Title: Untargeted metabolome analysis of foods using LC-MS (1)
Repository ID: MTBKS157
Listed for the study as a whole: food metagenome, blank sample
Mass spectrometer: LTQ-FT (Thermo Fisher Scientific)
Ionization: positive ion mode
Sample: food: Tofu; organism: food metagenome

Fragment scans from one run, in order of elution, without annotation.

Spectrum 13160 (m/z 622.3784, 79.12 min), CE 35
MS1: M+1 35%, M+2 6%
181.215 4
249.287 9
275.200 2
281.280 6
289.111 4
291.306 3
317.357 2
343.898 2
352.196 2
359.219 1
370.043 13
383.379 6
389.347 13
393.315 3
407.224 9
410.718 5
414.925 3
424.663 8
425.285 100
460.188 8
465.150 3
480.126 3
491.402 4
529.422 2
532.101 1
549.044 2
555.416 2
568.032 4
579.117 10
580.901 1
584.238 2
585.780 1
586.423 2
596.498 5
603.501 5
604.389 10

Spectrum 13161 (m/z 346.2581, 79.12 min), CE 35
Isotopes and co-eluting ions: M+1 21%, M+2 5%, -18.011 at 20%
127.027 5
135.136 3
153.081 2
161.998 3
163.150 4
177.200 4
178.188 3
180.991 6
182.862 3
185.140 7
191.016 30
195.074 5
208.925 4
214.092 4
217.089 3
225.232 2
227.072 5
233.023 2
235.226 7
241.081 7
250.916 10
253.201 8
261.228 2
268.293 2
274.244 2
275.233 27
279.158 3
283.138 7
293.118 22
297.264 10
310.335 31
311.097 8
314.724 14
318.250 3
328.277 100
329.311 26

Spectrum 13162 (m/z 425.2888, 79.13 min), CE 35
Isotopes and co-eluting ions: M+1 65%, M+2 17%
149.021 2
175.094 3
176.819 3
179.022 3
184.982 3
243.137 8
249.077 5
255.317 3
261.300 9
273.086 3
277.766 2
279.220 5
291.057 6
293.262 4
307.314 10
312.887 7
319.729 5
321.277 8
337.364 4
341.309 6
345.392 4
347.199 4
353.251 26
359.264 11
365.293 6
367.401 3
370.788 6
371.447 30
376.166 14
379.294 5
383.036 3
383.668 6
389.337 74
407.315 100
408.332 8
416.678 18

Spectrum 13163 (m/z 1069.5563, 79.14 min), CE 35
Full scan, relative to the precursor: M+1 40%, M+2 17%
453.995 44
569.142 100
588.838 28
721.524 54
737.744 23
738.460 13
761.201 22
995.505 25
1032.787 67
1058.191 12

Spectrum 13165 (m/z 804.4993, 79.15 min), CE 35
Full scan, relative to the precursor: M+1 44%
351.396 2
505.360 6
545.038 2
545.720 1
626.761 2
627.599 21
628.528 43
644.842 2
645.629 13
646.432 23
668.468 53
686.364 7
750.540 17
768.498 86
786.314 100

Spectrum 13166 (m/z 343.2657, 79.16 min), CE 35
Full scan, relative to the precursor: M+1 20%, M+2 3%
269.298 1
307.156 3
325.267 100

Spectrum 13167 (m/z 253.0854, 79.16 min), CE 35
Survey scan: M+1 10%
81.078 1
104.006 4
109.108 4
110.148 5
111.117 4
117.993 1
122.931 2
124.994 3
128.840 8
130.945 5
137.144 2
151.071 100
152.109 3
154.999 3
159.027 2
161.092 2
167.012 5
168.970 7
175.107 11
179.063 2
190.044 3
192.230 1
193.083 17
196.977 11
205.969 3
209.164 2
211.231 21
211.956 1
217.055 22
225.241 17
235.248 28
238.223 22
239.256 5

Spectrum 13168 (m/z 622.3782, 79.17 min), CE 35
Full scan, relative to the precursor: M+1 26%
328.306 5
329.149 2
347.157 20
349.204 3
359.188 5
371.143 6
377.082 2
389.363 20
407.181 17
425.294 100
447.874 10
456.744 7
464.141 2
481.532 13
528.928 3
531.355 7
536.977 3
547.743 7
563.027 18
575.230 4
580.722 3
581.425 9
584.550 7
586.995 20
591.167 2
600.914 6
603.794 29
604.501 21
608.836 12
615.866 5

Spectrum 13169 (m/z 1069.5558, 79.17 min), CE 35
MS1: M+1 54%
739.528 19
820.531 44
821.160 43
910.810 35
925.625 100
958.803 67
1050.524 28

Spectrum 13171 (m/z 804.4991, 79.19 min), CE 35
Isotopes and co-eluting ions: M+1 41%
487.404 1
505.394 5
506.397 2
527.585 1
545.533 1
571.483 1
609.331 1
627.347 27
628.432 59
645.446 6
646.329 31
668.538 69
686.298 4
725.501 2
750.456 23
768.420 96
785.817 7
786.440 100

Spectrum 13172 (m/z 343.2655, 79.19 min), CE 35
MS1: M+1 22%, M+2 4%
307.281 4
325.254 100

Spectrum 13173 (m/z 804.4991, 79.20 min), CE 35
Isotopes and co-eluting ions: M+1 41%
269.791 1
351.232 1
503.177 1
505.200 5
506.338 9
529.568 1
545.426 5
546.524 6
625.611 1
627.604 15
628.522 48
629.488 31
645.494 6
646.343 39
647.418 14
668.417 50
669.542 58
670.965 1
687.480 4
726.214 1
735.413 2
750.165 7
750.992 11
751.676 17
768.469 61
769.407 83
770.063 1
786.436 72
787.382 100
788.028 2

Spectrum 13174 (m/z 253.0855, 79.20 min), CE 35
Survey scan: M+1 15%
81.108 1
94.923 4
116.936 1
128.939 3
133.089 13
140.830 4
147.044 4
151.058 100
151.991 2
152.917 4
154.971 5
169.992 7
197.057 20
199.160 4
207.134 10
211.052 11
217.151 16
223.996 3
225.179 25
235.238 76
236.244 1
237.952 22

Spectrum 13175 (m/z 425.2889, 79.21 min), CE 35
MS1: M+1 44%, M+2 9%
189.071 1
190.831 1
209.079 3
231.090 6
234.086 1
237.076 3
241.172 1
256.919 1
260.852 2
279.029 4
284.114 6
285.245 3
287.351 1
289.308 3
291.276 7
292.987 3
301.322 8
305.236 1
323.108 6
333.287 4
339.420 6
341.349 1
347.086 7
352.967 18
355.163 5
362.427 10
365.388 3
371.320 53
379.417 6
389.393 18
401.411 1
407.204 100
408.264 17

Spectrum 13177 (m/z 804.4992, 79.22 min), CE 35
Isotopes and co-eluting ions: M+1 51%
505.391 4
545.405 2
627.420 14
628.440 35
645.604 14
646.450 16
668.487 53
669.914 1
686.284 6
750.429 17
768.363 72
786.364 100
787.224 2

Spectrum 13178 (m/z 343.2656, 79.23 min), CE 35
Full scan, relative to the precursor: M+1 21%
247.140 1
307.285 2
325.238 100

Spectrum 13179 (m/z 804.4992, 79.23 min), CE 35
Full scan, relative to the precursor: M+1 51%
451.440 2
454.997 1
475.186 2
505.388 16
506.336 8
545.334 3
546.377 7
609.489 2
610.237 2
612.649 1
627.440 10
628.438 49
629.538 40
645.461 13
646.333 33
647.301 24
648.009 2
668.456 57
669.356 64
671.680 1
685.802 1
686.753 2
687.500 5
700.450 1
750.502 19
751.553 14
762.567 1
768.409 71
769.405 66
770.110 1
786.415 72
787.412 100

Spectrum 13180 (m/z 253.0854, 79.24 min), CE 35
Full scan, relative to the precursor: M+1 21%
98.087 2
109.133 8
120.003 2
122.920 1
124.987 3
127.003 2
129.083 1
131.146 2
141.085 12
151.041 100
152.024 14
163.984 2
165.077 2
167.088 3
168.903 2
173.092 2
177.933 2
179.224 3
183.150 6
184.944 3
195.081 6
197.110 21
207.225 21
209.107 9
211.084 18
225.138 13
235.108 61
238.097 10
251.132 1

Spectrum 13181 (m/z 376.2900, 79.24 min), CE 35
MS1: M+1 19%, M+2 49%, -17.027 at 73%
112.958 13
137.042 5
150.007 6
150.906 48
162.032 6
165.161 7
171.811 21
177.167 3
187.963 3
192.861 14
225.130 4
226.245 8
230.246 3
231.072 4
249.169 7
254.954 5
257.826 10
263.781 5
273.959 4
280.304 6
308.868 7
313.085 22
321.341 8
324.716 3
327.105 12
331.265 4
332.226 6
335.976 7
341.187 60
341.922 2
346.361 9
348.907 5
358.104 59
359.246 100

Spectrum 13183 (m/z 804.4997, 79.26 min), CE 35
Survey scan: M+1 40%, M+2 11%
277.204 2
371.316 2
455.320 1
494.193 1
505.453 5
506.612 4
529.313 1
546.582 2
571.262 1
579.726 1
615.583 2
627.357 10
628.424 50
629.455 28
645.482 11
646.348 33
647.238 19
668.448 38
669.515 54
671.320 1
685.860 5
687.010 5
687.894 2
689.681 1
692.336 1
708.383 1
724.220 5
743.308 1
750.422 15
751.517 10
768.400 54
769.378 89
786.335 60
787.471 100
792.893 3

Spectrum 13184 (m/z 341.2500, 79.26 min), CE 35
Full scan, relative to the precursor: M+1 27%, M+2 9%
132.982 1
135.164 1
146.947 1
148.991 2
151.136 1
160.852 2
163.064 1
173.032 1
175.137 2
189.085 1
202.845 1
211.002 2
216.959 1
230.992 1
247.163 6
305.204 2
323.303 100
332.314 1

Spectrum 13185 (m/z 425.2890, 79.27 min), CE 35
175.074 5
195.077 3
214.995 6
229.078 5
233.982 5
237.248 4
261.152 11
267.040 5
285.270 9
289.095 12
305.242 34
309.253 6
311.088 6
322.116 4
335.292 16
336.977 8
343.299 12
347.088 15
359.401 7
363.197 6
365.291 6
371.215 60
378.227 17
389.301 100
398.196 4
407.258 94
408.452 9

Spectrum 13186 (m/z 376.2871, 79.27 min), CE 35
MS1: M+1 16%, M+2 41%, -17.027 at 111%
127.094 3
132.996 2
143.022 2
151.131 18
179.117 3
197.244 7
199.090 4
214.988 8
225.822 2
249.155 7
252.164 4
255.123 3
271.075 2
277.309 4
278.706 5
282.737 2
288.172 3
295.201 2
301.066 2
302.054 2
313.140 3
318.039 13
328.883 4
331.206 9
332.381 3
339.825 8
341.159 100
342.237 3
345.309 10
348.148 2
352.840 5
358.440 27
359.227 52
360.260 5

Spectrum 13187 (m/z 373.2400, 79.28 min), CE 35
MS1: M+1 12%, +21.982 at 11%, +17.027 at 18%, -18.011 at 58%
107.033 3
136.964 4
143.053 5
163.084 3
168.904 9
173.005 8
175.215 6
182.885 5
185.145 5
191.829 3
197.161 12
211.070 5
215.149 4
225.102 6
228.994 2
247.212 2
258.971 3
265.219 6
269.122 4
283.330 69
284.345 32
284.954 3
287.779 5
304.312 3
311.297 2
323.080 3
323.800 3
327.297 13
328.225 3
328.926 4
331.247 5
337.284 19
337.917 6
338.893 3
355.309 100
356.140 3

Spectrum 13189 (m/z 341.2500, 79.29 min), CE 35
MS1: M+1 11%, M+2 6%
121.129 1
135.122 2
168.872 1
197.118 2
203.210 1
211.076 1
244.978 1
247.173 4
252.947 1
257.106 1
285.199 2
299.280 2
300.124 1
305.186 2
310.931 1
323.316 100

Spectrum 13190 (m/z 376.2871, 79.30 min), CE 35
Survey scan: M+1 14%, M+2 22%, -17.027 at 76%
112.877 7
132.839 7
151.129 32
153.013 5
182.821 9
197.192 5
198.999 4
214.959 6
221.071 24
223.244 3
227.198 12
237.098 6
251.288 4
253.129 13
259.197 5
313.317 7
327.085 27
334.699 5
335.415 7
340.028 5
341.242 100
344.805 5
357.421 4
358.424 93
359.228 71

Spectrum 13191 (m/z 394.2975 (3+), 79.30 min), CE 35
103.905 9
149.088 8
151.228 16
161.092 9
171.203 16
200.848 11
203.164 9
225.182 12
243.303 9
255.190 7
270.849 6
275.046 10
279.394 28
288.509 22
309.031 24
322.121 11
323.161 13
327.082 8
334.337 8
335.368 12
341.262 35
348.152 26
350.379 5
352.931 5
359.244 11
362.902 22
376.221 89
377.178 100
378.831 7
635.324 10
648.072 7
987.147 15
1131.604 9

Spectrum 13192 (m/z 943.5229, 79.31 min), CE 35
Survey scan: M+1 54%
297.237 17
441.141 46
527.724 52
741.843 54
814.707 15
818.531 100
872.635 21
907.638 30
925.443 40

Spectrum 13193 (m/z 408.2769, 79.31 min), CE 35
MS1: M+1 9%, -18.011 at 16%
145.142 4
156.925 13
171.124 7
172.957 10
181.216 5
183.107 10
185.207 4
211.245 5
215.157 5
226.989 7
229.141 6
235.183 5
243.077 12
251.116 5
257.170 12
259.200 3
260.310 11
261.114 5
265.122 11
267.117 4
272.974 3
283.049 3
284.997 6
299.142 4
313.037 4
322.210 4
324.276 22
341.340 36
355.203 7
357.833 5
362.188 22
362.987 8
372.371 23
373.379 8
390.223 100
391.135 38

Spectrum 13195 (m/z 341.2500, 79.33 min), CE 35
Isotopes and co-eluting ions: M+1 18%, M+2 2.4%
135.124 1
169.021 1
231.060 2
245.228 2
247.228 4
259.261 1
305.252 3
323.285 100

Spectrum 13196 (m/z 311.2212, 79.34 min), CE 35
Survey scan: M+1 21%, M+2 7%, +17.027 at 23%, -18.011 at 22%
132.876 1
165.212 4
180.817 2
194.951 4
197.128 1
205.175 2
208.830 1
211.121 3
213.214 1
219.138 1
224.986 4
233.137 2
239.062 2
241.253 1
251.115 3
253.133 4
265.116 2
267.192 1
269.047 2
275.321 17
293.219 100
302.813 2

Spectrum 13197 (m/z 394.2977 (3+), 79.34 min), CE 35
122.031 6
123.002 6
150.023 5
193.034 5
203.123 6
216.937 4
243.333 4
244.875 11
253.301 7
256.846 10
265.034 4
281.935 8
295.275 5
304.407 8
307.801 8
316.100 7
323.350 23
326.951 6
328.889 7
336.020 10
341.431 31
345.350 14
348.957 8
350.364 7
352.120 5
353.270 33
359.119 7
363.395 5
374.058 4
376.221 100
377.196 45
378.433 8
411.458 7
429.325 25
596.997 7
628.540 8

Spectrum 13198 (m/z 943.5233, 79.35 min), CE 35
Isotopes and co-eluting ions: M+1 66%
306.960 37
337.364 33
622.696 24
688.131 19
776.828 100
885.122 27
899.279 40
906.732 48
925.447 32

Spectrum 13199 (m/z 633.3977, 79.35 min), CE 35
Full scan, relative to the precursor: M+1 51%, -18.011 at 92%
211.086 13
212.200 41
309.089 14
353.318 26
357.356 19
370.889 17
385.141 30
408.382 6
417.119 6
433.231 22
531.094 33
543.420 9
597.751 24
614.723 39
615.344 100

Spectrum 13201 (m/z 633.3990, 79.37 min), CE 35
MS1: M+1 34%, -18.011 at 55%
253.789 18
283.965 29
350.043 12
353.432 14
370.834 29
435.514 7
460.706 15
475.513 7
486.912 26
494.400 8
501.200 17
517.588 15
533.460 27
536.413 16
549.263 14
555.615 19
559.218 5
587.161 17
597.065 25
598.112 77
614.495 10
615.325 100
616.022 47
617.103 16

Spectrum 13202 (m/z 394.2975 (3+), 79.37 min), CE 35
121.121 20
180.868 3
183.034 6
237.337 6
241.315 5
261.325 6
262.532 15
274.990 29
306.254 8
319.506 8
337.303 8
341.735 5
358.509 7
363.395 9
376.226 43
377.198 100

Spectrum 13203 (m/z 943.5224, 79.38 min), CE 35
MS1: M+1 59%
483.133 12
550.025 38
688.395 100
695.698 59
728.063 15
737.426 22
797.514 26
814.589 84
853.448 45
885.366 17
889.549 16
907.214 64
924.761 30

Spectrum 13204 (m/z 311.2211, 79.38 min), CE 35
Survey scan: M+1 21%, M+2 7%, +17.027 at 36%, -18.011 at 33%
133.147 1
143.059 2
169.002 2
179.062 2
183.050 3
196.923 2
215.144 2
223.217 1
225.153 2
239.299 2
250.995 6
253.105 7
266.946 2
269.149 3
275.295 21
283.167 2
290.021 1
293.178 100
294.240 1

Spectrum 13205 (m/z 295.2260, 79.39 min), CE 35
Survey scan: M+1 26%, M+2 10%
99.058 1
137.033 1
149.080 1
151.131 1
154.888 1
160.947 3
164.865 1
166.084 2
171.112 2
176.932 1
179.065 1
184.929 1
195.079 4
197.080 2
211.193 2
219.205 3
237.210 6
253.127 2
254.137 2
267.216 1
277.163 100
277.768 1

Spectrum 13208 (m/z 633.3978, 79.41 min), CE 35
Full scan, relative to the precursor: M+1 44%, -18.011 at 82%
309.323 66
467.759 50
565.936 41
601.098 78
614.730 44
621.224 100
